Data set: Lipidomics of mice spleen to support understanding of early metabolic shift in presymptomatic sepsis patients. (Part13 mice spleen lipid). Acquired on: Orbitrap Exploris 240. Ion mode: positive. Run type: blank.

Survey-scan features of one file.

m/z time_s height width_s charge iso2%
681.846 212 9.0e4 57 - -
1042.772 213 5.8e4 53 - -
592.421 213 5.8e4 3 - -
659.984 214 5.6e4 83 - -
1100.814 214 5.3e4 22 - -
566.176 215 9.2e4 3 1 47
681.495 215 7.2e4 38 - -
593.944 215 5.8e4 48 - -
464.431 215 5.2e4 56 - -
466.374 215 4.8e4 60 - -
643.485 216 1.0e5 43 - -
663.167 217 7.4e4 29 - -
927.190 217 7.4e4 46 - -
312.326 220 1.2e5 4 - -
615.455 221 8.3e4 78 - -
762.179 221 1.1e5 15 - -
764.179 221 7.2e4 18 1 -
1101.316 221 6.2e4 72 - -
637.970 222 5.7e4 86 - -
927.692 222 5.6e4 44 - -
566.176 223 9.0e4 5 1 -
703.507 223 6.3e4 10 - -
549.149 223 5.5e4 3 - -
682.180 224 1.0e5 53 3 -
984.730 224 6.7e4 57 1 -
549.918 224 6.2e4 58 - -
500.321 224 4.9e4 97 - -
740.222 225 1.4e5 54 3 -
995.233 225 8.5e4 3 - -
659.482 225 8.4e4 69 - -
898.169 225 7.1e4 48 - -
690.500 225 6.6e4 137 - -
705.518 225 6.5e4 17 - -
623.804 225 6.2e4 11 - -
707.170 225 5.8e4 3 - -
695.021 225 5.4e4 12 - -
723.143 225 1.7e5 4 1 57
533.280 225 1.1e5 62 - -
668.178 225 1.1e5 4 - -
685.186 225 1.1e5 3 - -
